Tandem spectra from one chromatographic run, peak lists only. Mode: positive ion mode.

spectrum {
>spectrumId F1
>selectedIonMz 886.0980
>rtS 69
peak 204.0828 I=106; peak 247.1245 I=76; peak 265.0786 I=999; peak 266.0821 I=111; peak 267.0786 I=83;
peak 275.1054 I=56; peak 345.1752 I=58; peak 644.0200 I=243; peak 773.0785 I=77
}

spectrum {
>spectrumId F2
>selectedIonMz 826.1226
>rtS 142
peak 132.0799 I=23; peak 138.0591 I=39; peak 165.0706 I=24; peak 186.0766 I=31; peak 188.0699 I=618;
peak 189.0740 I=155; peak 204.0878 I=33; peak 205.0989 I=135; peak 206.0965 I=68; peak 254.0893 I=42;
peak 274.0817 I=28; peak 286.0676 I=25; peak 290.1224 I=30; peak 320.1215 I=22; peak 366.1445 I=33;
peak 539.9959 I=24; peak 622.0298 I=999; peak 623.0258 I=132; peak 624.0339 I=39; peak 725.2012 I=23
}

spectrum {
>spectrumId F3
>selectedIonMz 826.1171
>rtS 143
peak 138.0547 I=34; peak 146.0586 I=64; peak 168.0674 I=42; peak 188.0687 I=469; peak 189.0754 I=71;
peak 204.0842 I=79; peak 205.0537 I=21; peak 205.0975 I=237; peak 256.0872 I=25; peak 265.0960 I=35;
peak 274.0982 I=70; peak 292.0942 I=22; peak 328.1549 I=22; peak 366.1369 I=36; peak 621.9360 I=32;
peak 622.0302 I=999; peak 623.0321 I=161; peak 624.0191 I=28
}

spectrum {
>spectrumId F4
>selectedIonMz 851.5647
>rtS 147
peak 116.0767 I=40; peak 121.0264 I=53; peak 126.0514 I=39; peak 138.0537 I=175; peak 164.0680 I=45;
peak 167.0332 I=98; peak 168.0357 I=42; peak 168.0646 I=258; peak 179.0136 I=48; peak 186.0731 I=96;
peak 197.0466 I=140; peak 204.0872 I=431; peak 205.0923 I=68; peak 208.0538 I=44; peak 214.0730 I=47;
peak 229.1521 I=113; peak 230.1512 I=83; peak 231.0690 I=39; peak 256.0827 I=96; peak 266.1164 I=39;
peak 274.0891 I=999; peak 275.1007 I=64; peak 276.0968 I=50; peak 292.1049 I=444; peak 293.0996 I=74;
peak 308.0959 I=39; peak 310.1810 I=44; peak 366.1385 I=805; peak 367.1417 I=90; peak 454.1517 I=58;
peak 480.1376 I=40; peak 499.0398 I=40; peak 528.1895 I=108; peak 657.2421 I=58; peak 657.2939 I=42;
peak 773.2797 I=40
}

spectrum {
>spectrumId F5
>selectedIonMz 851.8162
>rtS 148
peak 126.0568 I=38; peak 138.0542 I=216; peak 164.0684 I=34; peak 167.0344 I=91; peak 168.0382 I=42;
peak 168.0651 I=68; peak 179.0357 I=133; peak 182.0511 I=38; peak 186.0759 I=119; peak 196.0625 I=40;
peak 197.0501 I=65; peak 204.0835 I=519; peak 205.0906 I=62; peak 214.0706 I=65; peak 215.0647 I=32;
peak 229.1533 I=195; peak 233.1475 I=39; peak 256.0802 I=36; peak 274.0910 I=999; peak 275.0902 I=145;
peak 276.0950 I=41; peak 292.1025 I=460; peak 293.1045 I=109; peak 294.1046 I=43; peak 338.1385 I=32;
peak 366.1329 I=394; peak 367.1451 I=90; peak 368.1411 I=38; peak 369.1413 I=52; peak 454.1411 I=33;
peak 528.1875 I=62; peak 530.2037 I=34; peak 657.2372 I=60; peak 731.2851 I=46; peak 802.8254 I=36;
peak 846.2839 I=35
}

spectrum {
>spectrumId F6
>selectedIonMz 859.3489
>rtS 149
peak 85.0300 I=29; peak 126.0555 I=33; peak 127.0420 I=57; peak 138.0565 I=97; peak 145.0510 I=96;
peak 163.0308 I=27; peak 163.0597 I=616; peak 164.0661 I=41; peak 167.0318 I=39; peak 168.0666 I=150;
peak 173.0926 I=256; peak 186.0749 I=85; peak 204.0863 I=999; peak 274.0909 I=86; peak 274.1357 I=56;
peak 325.1154 I=151; peak 329.1796 I=28; peak 366.1402 I=329; peak 367.1439 I=93; peak 431.2145 I=55;
peak 432.2200 I=27; peak 454.2195 I=33; peak 501.2594 I=44; peak 502.2618 I=27; peak 528.1866 I=168;
peak 529.1951 I=49; peak 532.2651 I=124; peak 533.2761 I=35; peak 535.2430 I=41; peak 690.2405 I=51;
peak 697.3022 I=30; peak 704.2230 I=28; peak 704.3503 I=460; peak 705.3469 I=192; peak 706.3434 I=62;
peak 852.2900 I=69
}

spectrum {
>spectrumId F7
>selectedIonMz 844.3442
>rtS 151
peak 127.0411 I=66; peak 145.0511 I=50; peak 163.0605 I=352; peak 168.0663 I=71; peak 170.0489 I=30;
peak 173.0902 I=109; peak 186.0750 I=113; peak 204.0473 I=43; peak 204.0867 I=999; peak 204.9673 I=29;
peak 205.0893 I=119; peak 241.0714 I=69; peak 274.1377 I=39; peak 275.1442 I=52; peak 295.0628 I=31;
peak 295.1049 I=110; peak 325.0807 I=40; peak 325.1086 I=97; peak 326.1101 I=30; peak 357.2138 I=33;
peak 366.1364 I=278; peak 367.1040 I=34; peak 454.2184 I=103; peak 475.1406 I=36; peak 501.2682 I=55;
peak 528.1949 I=67; peak 529.1934 I=32; peak 532.2639 I=78; peak 533.2565 I=67; peak 535.2418 I=39;
peak 592.1870 I=32; peak 610.2883 I=37; peak 704.3528 I=377; peak 705.3544 I=126; peak 706.3406 I=33;
peak 735.3556 I=60
}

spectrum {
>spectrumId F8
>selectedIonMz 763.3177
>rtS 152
peak 126.0526 I=47; peak 138.0553 I=62; peak 139.0621 I=22; peak 145.0519 I=63; peak 163.0599 I=292;
peak 168.0641 I=118; peak 173.0908 I=264; peak 174.0973 I=28; peak 186.0772 I=124; peak 204.0865 I=999;
peak 205.0887 I=73; peak 228.1408 I=21; peak 241.0723 I=39; peak 274.1402 I=64; peak 295.1060 I=70;
peak 329.1813 I=30; peak 330.1728 I=30; peak 366.1373 I=221; peak 367.1375 I=25; peak 431.2216 I=67;
peak 454.2196 I=25; peak 501.2666 I=96; peak 502.2697 I=30; peak 528.1963 I=48; peak 532.2570 I=159;
peak 533.2653 I=53; peak 690.2545 I=31; peak 704.3493 I=381; peak 705.3533 I=125; peak 706.3414 I=29;
peak 735.3456 I=41
}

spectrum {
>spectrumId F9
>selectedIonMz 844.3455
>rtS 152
peak 126.0525 I=36; peak 127.0410 I=36; peak 133.0527 I=43; peak 145.0505 I=66; peak 163.0600 I=474;
peak 164.0661 I=42; peak 168.0646 I=40; peak 173.0910 I=342; peak 174.0960 I=57; peak 186.0721 I=59;
peak 204.0854 I=999; peak 205.0892 I=106; peak 274.1389 I=127; peak 275.1349 I=61; peak 295.0979 I=119;
peak 325.1059 I=86; peak 329.1859 I=45; peak 366.1361 I=395; peak 367.1345 I=49; peak 368.1448 I=67;
peak 431.2078 I=55; peak 454.2230 I=138; peak 494.1944 I=34; peak 501.2582 I=45; peak 528.1958 I=208;
peak 532.2618 I=67; peak 535.2514 I=93; peak 616.2725 I=38; peak 668.3279 I=56; peak 690.2464 I=77;
peak 691.2534 I=37; peak 704.3480 I=465; peak 705.3393 I=147; peak 706.3704 I=69; peak 735.3347 I=38;
peak 779.3184 I=37
}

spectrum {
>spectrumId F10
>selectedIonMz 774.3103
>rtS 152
peak 126.0578 I=33; peak 127.0367 I=33; peak 133.0480 I=36; peak 138.0541 I=71; peak 145.0492 I=66;
peak 163.0612 I=275; peak 168.0658 I=158; peak 173.0605 I=33; peak 173.0922 I=395; peak 174.0968 I=24;
peak 186.0746 I=72; peak 187.0853 I=28; peak 204.0864 I=999; peak 205.0834 I=47; peak 274.1364 I=167;
peak 274.1672 I=30; peak 295.0732 I=26; peak 295.0973 I=29; peak 325.1182 I=44; peak 347.0939 I=26;
peak 366.1397 I=255; peak 407.1780 I=24; peak 431.2094 I=45; peak 454.2171 I=57; peak 454.7182 I=26;
peak 501.2600 I=99; peak 528.1945 I=158; peak 532.2524 I=88; peak 533.2606 I=28; peak 535.2397 I=28;
peak 668.3243 I=28; peak 690.2538 I=36; peak 704.3502 I=300; peak 705.3559 I=115; peak 726.3288 I=49;
peak 727.3306 I=35
}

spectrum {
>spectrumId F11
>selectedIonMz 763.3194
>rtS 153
peak 85.0304 I=55; peak 126.0573 I=84; peak 127.0410 I=47; peak 138.0536 I=70; peak 145.0493 I=66;
peak 163.0589 I=396; peak 164.0654 I=28; peak 165.0649 I=43; peak 168.0657 I=180; peak 173.0904 I=353;
peak 186.0764 I=158; peak 187.0795 I=31; peak 204.0857 I=999; peak 205.0889 I=109; peak 241.0732 I=37;
peak 259.0832 I=40; peak 274.1382 I=90; peak 275.1373 I=27; peak 295.1017 I=65; peak 301.1889 I=33;
peak 325.1064 I=41; peak 325.1512 I=29; peak 329.1773 I=64; peak 366.1370 I=262; peak 367.1472 I=36;
peak 407.1524 I=44; peak 431.2136 I=64; peak 454.7225 I=30; peak 501.2611 I=91; peak 502.2699 I=29;
peak 528.1971 I=67; peak 532.2585 I=126; peak 533.2601 I=36; peak 704.3457 I=432; peak 705.3570 I=108;
peak 735.3409 I=36
}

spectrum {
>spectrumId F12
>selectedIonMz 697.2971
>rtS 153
peak 85.0311 I=89; peak 109.0308 I=46; peak 126.0522 I=76; peak 127.0353 I=50; peak 138.0545 I=86;
peak 145.0499 I=127; peak 147.0867 I=42; peak 163.0569 I=83; peak 168.0630 I=176; peak 173.0889 I=102;
peak 186.0722 I=65; peak 187.0869 I=55; peak 190.0466 I=61; peak 199.1100 I=57; peak 204.0858 I=999;
peak 205.0895 I=77; peak 270.0741 I=119; peak 271.0690 I=81; peak 274.1385 I=141; peak 275.1473 I=61;
peak 298.0741 I=140; peak 299.0700 I=48; peak 316.0811 I=211; peak 324.1369 I=272; peak 325.1397 I=65;
peak 335.1004 I=53; peak 352.1037 I=79; peak 353.0960 I=42; peak 366.1425 I=52; peak 368.1333 I=136;
peak 397.2082 I=63; peak 431.1946 I=69; peak 501.2679 I=88; peak 528.1937 I=41; peak 532.2653 I=69;
peak 533.2523 I=59
}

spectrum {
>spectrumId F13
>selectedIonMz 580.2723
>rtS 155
peak 84.0829 I=39; peak 101.0729 I=113; peak 110.0711 I=41; peak 112.0884 I=47; peak 116.0724 I=52;
peak 143.0806 I=46; peak 147.0904 I=41; peak 149.0599 I=37; peak 158.0529 I=39; peak 163.0407 I=47;
peak 174.0526 I=59; peak 180.1056 I=43; peak 181.0940 I=38; peak 182.0976 I=55; peak 209.0878 I=136;
peak 213.0868 I=41; peak 213.1218 I=999; peak 214.1188 I=49; peak 215.0981 I=41; peak 218.0448 I=46;
peak 223.0535 I=75; peak 230.1467 I=37; peak 235.1456 I=39; peak 240.0989 I=158; peak 245.0963 I=45;
peak 257.1221 I=101; peak 258.1212 I=56; peak 285.1134 I=65; peak 298.1284 I=39; peak 306.1124 I=56;
peak 315.1858 I=56; peak 316.0646 I=50; peak 338.0074 I=41; peak 351.1267 I=48; peak 368.1560 I=87;
peak 423.0768 I=39
}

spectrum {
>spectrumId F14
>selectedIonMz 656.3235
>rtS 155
peak 97.0327 I=38; peak 115.0390 I=39; peak 126.0517 I=39; peak 127.0416 I=114; peak 138.0547 I=41;
peak 143.1186 I=52; peak 145.0522 I=75; peak 156.0739 I=35; peak 162.0936 I=39; peak 166.1238 I=35;
peak 170.0563 I=37; peak 173.0966 I=40; peak 175.0829 I=47; peak 187.1429 I=999; peak 188.1441 I=73;
peak 195.0688 I=36; peak 202.0721 I=34; peak 208.0630 I=38; peak 211.1449 I=68; peak 213.1253 I=109;
peak 215.1399 I=426; peak 216.1424 I=35; peak 229.1563 I=111; peak 234.1448 I=34; peak 236.1080 I=33;
peak 240.0984 I=36; peak 241.1307 I=42; peak 246.0736 I=35; peak 256.0834 I=39; peak 257.1440 I=89;
peak 307.0865 I=38; peak 324.1463 I=48; peak 329.1750 I=38; peak 332.2146 I=101; peak 458.2396 I=58;
peak 488.1684 I=34
}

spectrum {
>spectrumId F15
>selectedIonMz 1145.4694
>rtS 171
peak 145.0495 I=42; peak 177.0522 I=70; peak 204.0846 I=89; peak 208.0004 I=44; peak 233.1462 I=153;
peak 261.0838 I=51; peak 266.1120 I=40; peak 310.1093 I=43; peak 325.1144 I=55; peak 332.1342 I=46;
peak 334.1765 I=39; peak 366.1644 I=52; peak 367.1472 I=42; peak 378.6973 I=45; peak 462.2130 I=38;
peak 479.2386 I=46; peak 493.2052 I=40; peak 497.2592 I=999; peak 498.2628 I=307; peak 499.2325 I=60;
peak 503.2574 I=40; peak 517.2002 I=43; peak 559.1299 I=40; peak 587.2687 I=62; peak 659.3121 I=240;
peak 660.3046 I=84; peak 667.2980 I=48; peak 821.3747 I=223; peak 822.3680 I=113; peak 857.8051 I=38;
peak 964.8661 I=43; peak 983.4071 I=77; peak 983.4381 I=91; peak 984.4264 I=48; peak 1135.8198 I=43;
peak 1145.4794 I=79
}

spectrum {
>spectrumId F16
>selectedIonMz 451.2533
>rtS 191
peak 84.0445 I=72; peak 86.0979 I=157; peak 116.0732 I=85; peak 120.0825 I=66; peak 129.0645 I=76;
peak 129.1017 I=106; peak 131.0869 I=61; peak 136.0798 I=61; peak 147.0785 I=58; peak 147.1148 I=200;
peak 157.1331 I=999; peak 158.1376 I=104; peak 182.0879 I=69; peak 185.1299 I=352; peak 200.1052 I=120;
peak 215.1368 I=139; peak 217.1309 I=74; peak 221.0665 I=58; peak 227.1013 I=59; peak 240.0999 I=225;
peak 243.1287 I=66; peak 251.1065 I=60; peak 258.1062 I=120; peak 258.1429 I=322; peak 267.1381 I=59;
peak 269.1388 I=54; peak 276.1548 I=115; peak 278.1901 I=85; peak 283.1338 I=62; peak 288.0834 I=66;
peak 296.1528 I=61; peak 311.1339 I=335; peak 329.1447 I=211; peak 341.1801 I=75; peak 389.2374 I=157;
peak 424.2269 I=80
}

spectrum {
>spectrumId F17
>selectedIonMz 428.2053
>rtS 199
peak 86.0950 I=75; peak 92.0594 I=25; peak 97.1034 I=53; peak 104.1071 I=326; peak 107.0482 I=22;
peak 116.0736 I=26; peak 125.0017 I=105; peak 126.0908 I=35; peak 141.0731 I=27; peak 143.0100 I=25;
peak 149.1002 I=27; peak 159.0920 I=27; peak 159.1217 I=26; peak 162.0253 I=21; peak 162.1272 I=25;
peak 166.0651 I=35; peak 167.0754 I=26; peak 171.1109 I=36; peak 180.1393 I=24; peak 184.0733 I=999;
peak 185.0792 I=63; peak 189.1164 I=39; peak 199.0338 I=29; peak 202.1134 I=21; peak 202.1650 I=22;
peak 204.1077 I=24; peak 213.1292 I=27; peak 215.0801 I=34; peak 215.1380 I=91; peak 216.1406 I=43;
peak 226.0182 I=23; peak 230.0189 I=25; peak 245.1350 I=59; peak 267.1198 I=25; peak 268.1227 I=25;
peak 364.0855 I=21
}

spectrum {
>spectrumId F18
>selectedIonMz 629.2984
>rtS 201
peak 84.0121 I=26; peak 86.0960 I=24; peak 116.0683 I=29; peak 137.0781 I=26; peak 166.0538 I=25;
peak 171.1252 I=34; peak 178.0557 I=29; peak 182.1165 I=29; peak 187.1104 I=41; peak 191.1437 I=27;
peak 207.1439 I=27; peak 209.0887 I=37; peak 212.9915 I=27; peak 213.1209 I=999; peak 214.1281 I=143;
peak 215.1057 I=26; peak 230.1129 I=35; peak 264.0507 I=27; peak 268.0734 I=31; peak 273.0973 I=25;
peak 279.0883 I=26; peak 295.9599 I=27; peak 304.2007 I=29; peak 308.1284 I=35; peak 322.2115 I=26;
peak 331.1487 I=34; peak 336.1074 I=27; peak 348.1471 I=27; peak 359.1210 I=25; peak 382.2095 I=26;
peak 418.1958 I=25; peak 428.1873 I=27; peak 431.2874 I=26; peak 539.2495 I=27; peak 578.1920 I=40;
peak 627.2189 I=27
}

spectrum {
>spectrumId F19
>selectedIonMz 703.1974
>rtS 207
peak 127.0412 I=116; peak 146.0677 I=71; peak 159.1149 I=51; peak 162.0555 I=999; peak 163.0578 I=64;
peak 165.1121 I=52; peak 174.0561 I=80; peak 177.0696 I=107; peak 182.0570 I=66; peak 190.0494 I=879;
peak 191.0510 I=80; peak 208.0624 I=366; peak 209.0665 I=66; peak 210.0707 I=48; peak 213.1225 I=185;
peak 262.0688 I=64; peak 263.1451 I=55; peak 266.1593 I=49; peak 275.2036 I=53; peak 280.0759 I=91;
peak 287.0580 I=48; peak 298.0691 I=147; peak 316.0793 I=206; peak 318.0956 I=68; peak 325.1786 I=55;
peak 334.0891 I=114; peak 343.1786 I=53; peak 350.1635 I=62; peak 353.1660 I=58; peak 359.0952 I=54;
peak 395.1944 I=51; peak 415.1160 I=59; peak 447.2258 I=48; peak 493.2755 I=56; peak 597.2493 I=52;
peak 631.1606 I=59
}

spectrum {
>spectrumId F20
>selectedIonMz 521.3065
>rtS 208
peak 86.0966 I=100; peak 157.0770 I=57; peak 157.0986 I=123; peak 157.1321 I=455; peak 158.1336 I=70;
peak 159.0744 I=124; peak 167.1148 I=85; peak 169.1322 I=202; peak 177.0521 I=186; peak 178.0574 I=66;
peak 185.0580 I=70; peak 185.0917 I=263; peak 185.1281 I=999; peak 186.0997 I=50; peak 186.1322 I=180;
peak 197.1295 I=176; peak 199.1351 I=50; peak 201.1261 I=60; peak 207.0931 I=49; peak 266.1436 I=124;
peak 268.0861 I=72; peak 272.1560 I=167; peak 284.1634 I=165; peak 298.1726 I=99; peak 299.1712 I=50;
peak 310.1779 I=49; peak 312.1611 I=51; peak 329.1690 I=64; peak 347.1328 I=57; peak 360.1971 I=158;
peak 385.7330 I=170; peak 420.2396 I=74; peak 429.7373 I=49; peak 473.2802 I=227; peak 474.2896 I=57;
peak 493.2208 I=53
}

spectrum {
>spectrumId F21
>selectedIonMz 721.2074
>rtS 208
peak 95.0625 I=43; peak 105.0566 I=42; peak 144.0999 I=42; peak 146.0357 I=47; peak 146.0686 I=73;
peak 162.0544 I=682; peak 163.0509 I=44; peak 169.0471 I=65; peak 172.0348 I=48; peak 175.0407 I=42;
peak 175.0808 I=50; peak 178.0498 I=83; peak 190.0495 I=587; peak 191.0536 I=122; peak 193.0532 I=103;
peak 208.0598 I=999; peak 209.0583 I=153; peak 216.1460 I=44; peak 228.1368 I=64; peak 233.0800 I=53;
peak 234.0793 I=48; peak 240.0913 I=43; peak 278.1032 I=76; peak 297.1524 I=47; peak 298.0705 I=123;
peak 316.0764 I=105; peak 323.1874 I=45; peak 334.0535 I=73; peak 334.0891 I=195; peak 346.1096 I=44;
peak 352.1047 I=189; peak 382.1339 I=42; peak 387.2312 I=53; peak 460.1531 I=44; peak 478.1310 I=73;
peak 493.2757 I=111
}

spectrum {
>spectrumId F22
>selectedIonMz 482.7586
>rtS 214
peak 86.0909 I=67; peak 116.0735 I=46; peak 120.0786 I=57; peak 136.0772 I=114; peak 136.1262 I=52;
peak 146.0572 I=47; peak 147.1053 I=56; peak 156.0766 I=101; peak 157.0640 I=51; peak 175.1217 I=66;
peak 177.0515 I=147; peak 184.0729 I=165; peak 187.1176 I=45; peak 187.1441 I=999; peak 188.1466 I=118;
peak 192.0674 I=45; peak 204.1062 I=48; peak 209.0790 I=266; peak 211.1481 I=64; peak 213.0867 I=61;
peak 214.0871 I=66; peak 215.1380 I=717; peak 216.1521 I=49; peak 217.1390 I=50; peak 223.1078 I=62;
peak 234.1101 I=52; peak 235.1200 I=51; peak 305.1884 I=63; peak 319.1541 I=99; peak 322.2112 I=49;
peak 338.1940 I=48; peak 373.1918 I=48; peak 396.1927 I=58; peak 425.2068 I=119; peak 426.2187 I=79;
peak 481.1986 I=45
}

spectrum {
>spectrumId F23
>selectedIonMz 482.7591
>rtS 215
peak 129.1028 I=42; peak 147.0746 I=44; peak 147.1198 I=42; peak 160.0044 I=41; peak 163.0354 I=151;
peak 175.1168 I=53; peak 177.0535 I=808; peak 178.0575 I=50; peak 184.0695 I=87; peak 185.0727 I=51;
peak 187.1115 I=57; peak 187.1431 I=999; peak 188.1459 I=146; peak 209.0793 I=98; peak 211.1434 I=92;
peak 213.0881 I=75; peak 215.1391 I=406; peak 216.1418 I=43; peak 220.0966 I=659; peak 221.0995 I=102;
peak 224.1216 I=49; peak 226.1196 I=92; peak 239.1409 I=60; peak 248.1242 I=47; peak 258.1320 I=49;
peak 276.1248 I=60; peak 290.1937 I=120; peak 291.1718 I=220; peak 301.1494 I=75; peak 305.1767 I=81;
peak 308.1966 I=848; peak 309.1953 I=73; peak 322.2120 I=325; peak 323.2160 I=105; peak 425.2134 I=134;
peak 426.1802 I=65
}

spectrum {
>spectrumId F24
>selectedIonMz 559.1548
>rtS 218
peak 162.0548 I=999; peak 163.0581 I=101; peak 164.0558 I=27; peak 174.0520 I=20; peak 190.0503 I=274;
peak 208.0596 I=175; peak 217.0813 I=23; peak 221.1331 I=21; peak 244.0915 I=23; peak 251.1367 I=51;
peak 262.0719 I=42; peak 265.1540 I=23; peak 270.0783 I=43; peak 279.1324 I=27; peak 315.1468 I=20;
peak 334.0899 I=23
}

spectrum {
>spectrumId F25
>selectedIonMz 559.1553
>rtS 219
peak 109.0300 I=43; peak 144.0463 I=21; peak 146.0620 I=24; peak 149.1375 I=21; peak 151.0601 I=21;
peak 162.0550 I=999; peak 163.0586 I=89; peak 164.0402 I=24; peak 177.0526 I=67; peak 177.0876 I=20;
peak 183.1180 I=26; peak 187.1441 I=23; peak 190.0500 I=271; peak 191.0527 I=52; peak 192.0553 I=35;
peak 199.1794 I=20; peak 208.0605 I=205; peak 213.1170 I=20; peak 221.1221 I=42; peak 251.1363 I=42;
peak 261.1259 I=26; peak 262.0710 I=29; peak 269.1508 I=28; peak 279.1315 I=26; peak 287.1607 I=25;
peak 316.0836 I=27
}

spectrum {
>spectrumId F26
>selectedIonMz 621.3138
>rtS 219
peak 116.0711 I=134; peak 168.0045 I=55; peak 177.0533 I=152; peak 207.0592 I=69; peak 218.1042 I=113;
peak 220.1144 I=122; peak 223.1391 I=57; peak 227.9911 I=59; peak 251.1383 I=75; peak 263.1376 I=340;
peak 264.1387 I=104; peak 265.1525 I=207; peak 279.1331 I=93; peak 289.9370 I=67; peak 295.1640 I=322;
peak 313.1763 I=99; peak 314.1786 I=57; peak 323.1583 I=143; peak 333.2005 I=65; peak 351.9620 I=57;
peak 359.1866 I=57; peak 371.9655 I=59; peak 373.9594 I=69; peak 393.9676 I=209; peak 395.9677 I=116;
peak 413.9711 I=152; peak 415.9661 I=85; peak 440.2139 I=91; peak 455.9861 I=160; peak 457.9830 I=104;
peak 475.9923 I=205; peak 477.9817 I=370; peak 478.9955 I=66; peak 539.9417 I=74; peak 540.0029 I=999;
peak 558.0117 I=255
}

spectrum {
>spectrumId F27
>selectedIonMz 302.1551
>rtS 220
peak 83.0629 I=49; peak 84.0816 I=111; peak 86.0787 I=50; peak 91.0559 I=86; peak 96.0639 I=44;
peak 110.0726 I=66; peak 119.0480 I=182; peak 120.0491 I=59; peak 129.1416 I=44; peak 138.1108 I=53;
peak 145.0321 I=63; peak 147.0431 I=999; peak 148.0474 I=190; peak 150.0893 I=97; peak 159.0945 I=74;
peak 162.0585 I=45; peak 167.0298 I=70; peak 170.0565 I=50; peak 179.0965 I=45; peak 182.0786 I=48;
peak 185.0732 I=150; peak 188.0715 I=46; peak 192.0987 I=64; peak 195.0549 I=63; peak 198.1048 I=98;
peak 202.0830 I=70; peak 202.1106 I=52; peak 204.1032 I=131; peak 205.1067 I=51; peak 213.0705 I=44;
peak 216.1222 I=152; peak 227.1148 I=59; peak 234.1344 I=44; peak 254.1260 I=56; peak 275.1711 I=65;
peak 300.1796 I=44
}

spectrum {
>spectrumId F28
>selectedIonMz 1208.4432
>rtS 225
peak 153.8414 I=48; peak 207.0512 I=47; peak 208.0499 I=52; peak 220.0618 I=39; peak 256.0732 I=39;
peak 263.1113 I=40; peak 263.1350 I=91; peak 275.0566 I=50; peak 292.2029 I=47; peak 300.0836 I=35;
peak 326.2190 I=46; peak 382.1235 I=43; peak 384.2041 I=41; peak 438.2350 I=999; peak 439.1947 I=42;
peak 439.2404 I=406; peak 440.2308 I=146; peak 477.2642 I=93; peak 478.2695 I=44; peak 549.2936 I=41;
peak 621.3203 I=111; peak 639.3203 I=51; peak 640.3087 I=72; peak 1057.2323 I=40; peak 1083.7004 I=47
}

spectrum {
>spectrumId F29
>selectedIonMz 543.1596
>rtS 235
peak 109.0200 I=24; peak 110.0639 I=27; peak 127.0371 I=21; peak 128.0503 I=47; peak 128.0693 I=26;
peak 146.0597 I=999; peak 147.0638 I=90; peak 162.0534 I=132; peak 163.0594 I=22; peak 174.0303 I=23;
peak 174.0523 I=169; peak 175.0367 I=49; peak 188.0698 I=31; peak 190.0515 I=66; peak 192.0680 I=135;
peak 204.1018 I=31; peak 207.0657 I=28; peak 208.0595 I=69; peak 213.1263 I=40; peak 234.1062 I=36;
peak 239.1803 I=27; peak 263.1431 I=21; peak 270.0713 I=23; peak 275.1851 I=21; peak 291.1675 I=23;
peak 300.0803 I=30; peak 359.1781 I=21; peak 463.1811 I=53; peak 540.3260 I=20
}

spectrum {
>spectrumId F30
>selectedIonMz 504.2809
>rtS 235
peak 110.0684 I=55; peak 112.0369 I=101; peak 116.0734 I=103; peak 120.0822 I=54; peak 136.0758 I=55;
peak 150.0908 I=63; peak 151.0401 I=49; peak 162.0552 I=94; peak 177.0559 I=71; peak 187.1444 I=65;
peak 188.1340 I=55; peak 211.1456 I=81; peak 215.1406 I=53; peak 226.1148 I=89; peak 228.0470 I=999;
peak 233.0686 I=63; peak 235.1414 I=57; peak 245.1564 I=76; peak 248.1686 I=62; peak 255.0655 I=97;
peak 256.0411 I=212; peak 257.0483 I=54; peak 262.0968 I=54; peak 274.0556 I=55; peak 285.0719 I=57;
peak 331.0735 I=110; peak 357.2640 I=67; peak 401.2538 I=86; peak 404.2723 I=55; peak 416.2635 I=269;
peak 417.2628 I=119; peak 458.2697 I=98; peak 460.2978 I=59; peak 462.2714 I=98; peak 463.2655 I=71;
peak 504.2808 I=290
}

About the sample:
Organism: Mus musculus
Acquired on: maXis
Preparation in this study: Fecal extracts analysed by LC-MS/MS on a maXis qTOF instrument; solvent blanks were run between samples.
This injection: method: maXis qTOF, LC-MS/MS; time: 48 hours; treatment: antibiotics (ampicillin, vancomycin, neomycin, metronidazole) and bile acid gavage; material: feces
Title: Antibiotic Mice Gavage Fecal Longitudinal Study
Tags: Bile Acids, Gavage Mice, Fecal Longitudinal
MassIVE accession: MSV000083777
